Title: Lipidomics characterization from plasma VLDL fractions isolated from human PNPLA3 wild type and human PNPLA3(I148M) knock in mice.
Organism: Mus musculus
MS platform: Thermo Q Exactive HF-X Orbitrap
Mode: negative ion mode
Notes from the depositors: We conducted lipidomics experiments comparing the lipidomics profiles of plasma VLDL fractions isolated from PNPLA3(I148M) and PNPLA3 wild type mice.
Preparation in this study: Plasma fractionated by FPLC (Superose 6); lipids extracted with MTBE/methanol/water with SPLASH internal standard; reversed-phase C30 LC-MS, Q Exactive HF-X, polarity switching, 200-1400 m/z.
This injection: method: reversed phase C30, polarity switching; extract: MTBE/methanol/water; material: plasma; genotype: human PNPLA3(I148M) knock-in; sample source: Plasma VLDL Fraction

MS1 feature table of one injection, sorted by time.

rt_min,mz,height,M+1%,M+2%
3.09,634.881,5.0e4,-,-
3.11,230.041,6.3e4,-,-
3.11,285.909,5.7e4,-,-
3.11,494.853,4.9e4,-,-
3.17,224.836,1.1e5,-,-
3.17,490.858,5.2e4,-,-
3.18,222.898,4.8e4,-,-
3.20,334.026,6.5e4,-,-
3.22,331.973,7.2e4,-,-
3.22,249.964,6.1e4,-,-
3.22,494.872,4.2e4,-,-
3.23,616.869,8.2e4,-,-
3.23,505.904,5.4e4,-,-
3.24,426.886,4.0e4,-,-
3.26,485.339,1.5e5,-,-
3.26,248.730,7.4e4,-,-
3.26,247.105,6.4e4,-,-
3.26,522.910,4.2e4,-,-
3.27,249.117,7.6e4,-,-
3.27,262.990,5.3e4,-,-
3.29,238.008,1.4e5,-,-
3.29,249.010,8.8e4,-,-
3.29,272.899,5.4e4,-,-
3.29,243.061,4.4e4,-,-
3.29,244.114,4.2e4,-,-
3.30,249.964,7.2e4,-,-
3.33,212.965,7.3e4,-,-
3.33,229.049,6.3e4,-,-
3.33,844.949,6.2e4,-,-
3.33,638.813,5.4e4,-,-
3.35,534.932,7.7e4,-,-
3.35,229.008,7.0e4,-,-
3.36,513.370,9.6e4,-,-
3.36,316.096,6.9e4,-,-
3.36,492.856,6.2e4,-,-
3.38,249.964,6.2e4,-,-
3.38,371.119,5.8e4,-,-
3.38,641.379,5.7e4,-,-
3.39,571.893,5.0e4,-,-
3.41,248.997,2.0e5,-,-
3.41,242.176,7.3e4,-,-
3.41,348.882,3.6e4,-,-
3.42,576.883,6.4e4,-,-
3.42,540.924,6.3e4,-,-
3.42,316.961,5.3e4,-,-
3.44,588.835,6.7e4,-,-
3.47,460.892,4.9e4,-,-
3.48,638.813,5.0e4,-,-
3.48,548.948,4.1e4,-,-
3.50,304.914,6.2e4,-,-
3.50,484.332,5.4e4,-,-
3.51,351.222,1.2e5,-,-
3.51,248.937,1.1e5,-,-
3.51,590.898,6.6e4,-,-
3.51,494.853,5.3e4,-,-
3.51,224.803,5.0e4,-,-
3.51,508.871,3.7e4,-,-
3.53,556.871,7.1e4,-,-
3.53,262.990,5.6e4,-,-
3.53,249.964,5.2e4,-,-
3.54,347.876,5.5e4,-,-
3.54,505.903,4.3e4,-,-
3.56,272.051,5.8e4,-,-
3.56,519.919,3.8e4,-,-
3.57,393.944,4.3e4,-,-
3.60,490.859,5.9e4,-,-
3.62,247.796,6.0e4,-,-
3.62,249.214,5.8e4,-,-
3.62,249.964,5.6e4,-,-
3.63,728.437,9.6e4,-,-
3.63,249.120,7.5e4,-,-
3.63,644.804,4.2e4,-,-
3.66,470.913,5.4e4,-,-
3.66,621.867,4.9e4,-,-
3.66,301.526,4.6e4,-,-
3.68,350.271,1.7e5,-,-
3.68,248.936,1.0e5,-,-
3.68,506.872,6.7e4,-,-
3.69,334.026,5.9e4,-,-
3.69,632.883,4.3e4,-,-
3.71,494.853,4.8e4,-,-
3.71,582.883,4.5e4,-,-
3.71,415.925,4.1e4,-,-
3.73,249.964,6.4e4,-,-
3.73,249.214,5.6e4,-,-
3.73,634.881,5.3e4,-,-
3.73,349.874,4.1e4,-,-
3.75,395.247,6.8e4,-,-
3.75,480.961,6.3e4,-,-
3.75,227.906,4.9e4,-,-
3.76,548.882,5.8e4,-,-
3.76,600.920,5.2e4,-,-
3.78,339.905,1.4e5,-,-
3.78,201.099,4.2e4,-,-
3.79,392.820,6.5e4,-,-
3.79,371.876,6.4e4,-,-
3.79,212.979,5.9e4,-,-
3.79,584.841,5.0e4,-,-
3.79,245.989,4.5e4,-,-
3.81,316.961,4.9e4,-,-
3.84,249.010,1.1e5,-,-
3.84,347.876,7.3e4,-,-
3.84,312.920,5.9e4,-,-
3.85,680.415,1.5e5,37,-
3.85,470.913,4.6e4,-,-
3.85,353.955,4.1e4,-,-
3.87,346.997,7.4e4,-,-
3.87,514.894,6.2e4,-,-
3.87,239.067,5.2e4,-,-
3.88,638.813,5.8e4,-,-
3.88,251.092,5.5e4,-,-
3.90,357.905,6.5e4,-,-
3.90,460.892,4.9e4,-,-
3.90,590.898,4.5e4,-,-
3.91,230.041,5.0e4,-,-
3.91,239.903,4.9e4,-,-
3.91,212.911,4.2e4,-,-
3.91,221.801,3.9e4,-,-
3.93,452.923,6.7e4,-,-
3.94,224.831,8.0e4,-,-
3.94,229.008,5.4e4,-,-
3.96,588.836,4.8e4,-,-
3.97,349.873,4.5e4,-,-
3.97,380.931,4.3e4,-,-
3.97,504.877,3.6e4,-,-
4.00,248.949,1.8e5,-,-
4.00,224.836,1.0e5,-,-
4.02,248.730,7.7e4,-,-
4.02,480.961,5.8e4,-,-
4.02,294.954,5.7e4,-,-
4.02,224.803,4.4e4,-,-
4.03,325.184,8.4e4,-,-
4.03,602.854,6.9e4,-,-
4.03,304.914,6.6e4,-,-
4.03,506.872,6.2e4,-,-
4.03,285.909,5.5e4,-,-
4.03,249.964,4.9e4,-,-
4.03,573.892,4.2e4,-,-
4.06,439.274,6.9e4,-,-
4.06,634.881,4.8e4,-,-
4.08,248.937,1.4e5,-,-
4.08,235.920,6.1e4,-,-
4.08,316.096,4.9e4,-,-
4.11,362.942,5.7e4,-,-
4.12,239.067,6.5e4,-,-
4.14,556.871,7.1e4,-,-
4.14,414.986,3.6e4,-,-
4.15,227.028,7.8e4,-,-
4.18,204.956,4.8e4,-,-
4.20,222.898,4.9e4,-,-
4.21,247.796,7.1e4,-,-
4.23,576.883,6.2e4,-,-
4.24,392.820,5.3e4,-,-
4.24,335.892,5.0e4,-,-
4.26,522.910,7.2e4,-,-
4.26,452.923,5.0e4,-,-
4.27,573.891,4.5e4,-,-
4.29,346.997,6.7e4,-,-
4.29,249.964,4.7e4,-,-
4.29,508.869,4.4e4,-,-
4.32,224.832,1.2e5,-,-
4.32,540.924,6.1e4,-,-
4.32,334.026,5.7e4,-,-
4.32,472.912,4.3e4,-,-
4.33,534.931,7.4e4,-,-
4.33,247.105,7.3e4,-,-
4.33,514.894,6.1e4,-,-
4.33,371.119,5.9e4,-,-
4.34,338.271,1.6e5,-,-
4.34,248.938,1.3e5,-,-
4.34,248.827,8.0e4,-,-
4.34,383.080,4.0e4,-,-
4.36,470.913,5.5e4,-,-
4.36,356.888,5.4e4,-,-
4.36,227.907,4.4e4,-,-
4.37,212.979,6.9e4,-,-
4.37,480.961,6.1e4,-,-
4.37,590.898,5.8e4,-,-
4.37,490.859,5.7e4,-,-
4.37,572.822,5.5e4,-,-
4.40,248.949,1.9e5,-,-
4.40,494.872,5.2e4,-,-
4.40,492.875,4.2e4,-,-
4.42,245.989,4.4e4,-,-
4.43,262.990,7.1e4,-,-
4.43,542.853,6.9e4,-,-
4.43,415.925,5.8e4,-,-
4.45,548.883,5.7e4,-,-
4.45,243.061,4.9e4,-,-
4.45,573.891,4.8e4,-,-
4.46,251.092,5.8e4,-,-
4.46,349.873,4.7e4,-,-
4.48,357.904,5.0e4,-,-
4.49,248.730,8.8e4,-,-
4.49,249.214,8.6e4,-,-
4.49,316.961,5.3e4,-,-
4.49,285.909,5.0e4,-,-
4.49,505.904,4.6e4,-,-
4.51,392.820,5.7e4,-,-
4.51,244.114,4.0e4,-,-
4.52,222.898,5.2e4,-,-
4.54,201.099,5.0e4,-,-
4.55,362.876,6.1e4,-,-
4.55,225.908,4.9e4,-,-
4.55,598.922,4.7e4,-,-
4.57,508.872,3.9e4,-,-
4.58,248.827,8.1e4,-,-
4.58,249.964,7.9e4,-,-
4.58,348.858,6.4e4,-,-
4.58,576.882,5.6e4,-,-
4.58,494.852,5.0e4,-,-
4.58,470.913,4.2e4,-,-
4.58,587.906,4.1e4,-,-
4.60,248.933,7.5e4,-,-
4.60,235.919,6.3e4,-,-
4.60,574.818,4.9e4,-,-
4.63,326.270,9.4e4,-,-
4.63,372.128,4.3e4,-,-
4.64,690.784,4.7e4,-,-
4.64,548.948,4.3e4,-,-
4.66,229.008,6.7e4,-,-
4.66,572.822,6.1e4,-,-
4.67,668.842,5.7e4,-,-
4.67,626.854,3.7e4,-,-
4.70,638.812,5.6e4,-,-
4.70,316.961,5.3e4,-,-
4.72,212.965,7.4e4,-,-
4.72,312.920,4.2e4,-,-
4.75,480.961,6.7e4,-,-
4.75,362.941,4.1e4,-,-
4.76,230.956,7.7e4,-,-
4.76,548.883,4.9e4,-,-
4.78,212.911,6.2e4,-,-
4.78,494.853,6.1e4,-,-
4.78,504.877,5.5e4,-,-
4.78,554.939,4.6e4,-,-
4.79,251.092,5.9e4,-,-
4.79,249.964,5.6e4,-,-
4.79,371.119,5.6e4,-,-
4.79,230.041,5.3e4,-,-
4.79,572.822,5.2e4,-,-
4.79,359.108,3.7e4,-,-
4.81,248.831,1.0e5,-,-
4.81,334.026,6.2e4,-,-
4.81,584.841,4.7e4,-,-
4.82,508.893,8.1e4,-,-
4.82,522.910,6.8e4,-,-
4.82,219.098,6.6e4,-,-
4.82,634.881,5.5e4,-,-
4.84,325.184,7.6e4,-,-
4.84,244.055,6.4e4,-,-
4.87,638.813,6.9e4,-,-
4.87,668.842,4.9e4,-,-
4.88,534.931,7.5e4,-,-
4.88,316.096,6.3e4,-,-
4.88,356.888,4.7e4,-,-
4.88,349.873,4.2e4,-,-
4.89,294.954,5.2e4,-,-
4.91,346.997,7.2e4,-,-
4.91,508.870,4.9e4,-,-
4.91,225.908,4.4e4,-,-
4.92,347.876,5.2e4,-,-
4.94,494.872,5.8e4,-,-
4.94,251.092,5.5e4,-,-
4.94,239.903,4.4e4,-,-
4.95,554.939,4.8e4,-,-
4.97,272.051,6.5e4,-,-
4.98,249.964,4.3e4,-,-
5.00,584.841,7.2e4,-,-
5.00,844.949,5.2e4,-,-
5.01,348.858,5.9e4,-,-
5.04,572.822,6.7e4,-,-
5.04,590.898,6.7e4,-,-
5.04,576.883,6.4e4,-,-
5.04,357.905,5.1e4,-,-
5.04,505.903,4.1e4,-,-
5.06,392.820,4.9e4,-,-
5.06,415.925,4.7e4,-,-
5.07,312.920,4.5e4,-,-
5.09,304.914,5.5e4,-,-
5.15,471.943,4.8e4,-,-
5.16,294.954,6.0e4,-,-
5.16,472.911,6.0e4,-,-
5.16,285.909,5.0e4,-,-
5.16,225.908,4.8e4,-,-
5.16,600.918,4.1e4,-,-
5.18,224.831,1.2e5,-,-
5.18,506.872,5.9e4,-,-
5.18,347.876,4.8e4,-,-
5.19,262.990,7.8e4,-,-
5.19,504.877,7.0e4,-,-
5.19,452.923,6.3e4,-,-
5.19,243.060,5.0e4,-,-
5.19,573.891,4.6e4,-,-
5.21,638.813,8.1e4,-,-
5.21,474.907,5.6e4,-,-
5.21,508.871,4.6e4,-,-
5.21,231.048,4.0e4,-,-
5.25,586.838,8.7e4,-,-
5.25,556.871,8.5e4,-,-
5.25,540.923,7.4e4,-,-
5.25,346.860,6.2e4,-,-
5.25,540.834,3.8e4,-,-
5.27,480.961,5.4e4,-,-
5.27,619.870,5.3e4,-,-
5.27,554.939,5.1e4,-,-
5.27,505.903,4.8e4,-,-
5.28,621.867,6.8e4,-,-
5.30,576.882,7.7e4,-,-
5.30,227.028,7.1e4,-,-
5.30,304.914,5.7e4,-,-
5.31,226.965,8.3e4,-,-
5.31,472.911,4.9e4,-,-
5.31,249.214,4.6e4,-,-
5.31,383.080,4.4e4,-,-
5.31,212.882,4.3e4,-,-
5.33,249.119,8.9e4,-,-
5.33,492.856,8.4e4,-,-
5.33,247.796,7.4e4,-,-
5.33,587.907,5.4e4,-,-
5.34,239.903,5.1e4,-,-
5.34,371.877,4.0e4,-,-
5.35,521.890,4.2e4,-,-
5.37,486.952,8.1e4,-,-
5.37,376.068,4.5e4,-,-
5.38,248.829,9.3e4,-,-
5.38,250.981,7.5e4,-,-
5.38,574.819,6.0e4,-,-
5.40,634.880,8.0e4,-,-
5.40,301.525,4.3e4,-,-
5.41,346.997,9.3e4,-,-
5.41,249.964,7.0e4,-,-
5.41,272.051,6.0e4,-,-
5.43,636.878,5.1e4,-,-
5.46,642.807,7.8e4,-,-
5.47,504.878,5.5e4,-,-
5.47,467.949,4.4e4,-,-
5.49,250.159,7.9e4,-,-
5.49,490.859,7.3e4,-,-
5.49,572.822,4.1e4,-,-
5.50,316.096,7.4e4,-,-
5.50,230.956,5.6e4,-,-
5.50,494.872,5.1e4,-,-
5.52,239.903,5.6e4,-,-
5.52,505.904,5.1e4,-,-
5.52,510.885,4.0e4,-,-
5.53,362.876,7.3e4,-,-
5.55,470.913,6.5e4,-,-
5.58,602.854,9.0e4,-,-
5.58,600.919,6.5e4,-,-
5.58,554.939,6.4e4,-,-
5.58,212.965,5.9e4,-,-
5.59,224.830,1.1e5,-,-
5.59,230.041,5.5e4,-,-
5.59,844.948,4.8e4,-,-
5.59,521.915,3.6e4,-,-
5.61,383.080,4.8e4,-,-
5.62,230.956,6.8e4,-,-
5.62,644.804,6.7e4,-,-
5.62,229.008,6.5e4,-,-
5.64,632.883,6.7e4,-,-
5.68,208.073,8.6e4,-,-
5.68,480.961,6.7e4,-,-
5.68,573.891,5.2e4,-,-
5.68,503.906,4.2e4,-,-
5.70,542.853,8.0e4,-,-
5.70,219.098,7.1e4,-,-
5.70,590.833,5.1e4,-,-
5.71,548.883,7.0e4,-,-
5.71,253.145,4.8e4,-,-
5.74,249.964,4.9e4,-,-
5.76,452.923,8.0e4,-,-
5.76,590.897,6.1e4,-,-
5.77,393.943,6.3e4,-,-
5.77,362.941,4.8e4,-,-
5.79,301.525,6.6e4,-,-
5.80,571.893,6.2e4,-,-
5.80,636.877,5.5e4,-,-
5.82,248.730,6.2e4,-,-
5.82,632.883,5.2e4,-,-
5.83,262.990,7.7e4,-,-
5.83,690.784,6.0e4,-,-
5.83,301.529,4.7e4,-,-
5.84,602.854,8.5e4,-,-
5.84,467.948,4.3e4,-,-
5.86,576.883,5.9e4,-,-
5.87,210.884,1.9e5,-,-
5.87,212.882,1.2e5,-,-
5.87,348.858,1.2e5,-,-
5.89,362.876,6.5e4,-,-
5.89,505.904,5.3e4,-,-
5.89,574.818,4.2e4,-,-
5.90,371.119,6.3e4,-,-
5.90,294.954,4.6e4,-,-
5.92,636.878,5.8e4,-,-
5.92,460.892,4.8e4,-,-
5.93,506.872,6.9e4,-,-
5.93,532.931,4.5e4,-,-
5.95,346.997,6.8e4,-,-
5.96,248.831,9.0e4,-,-
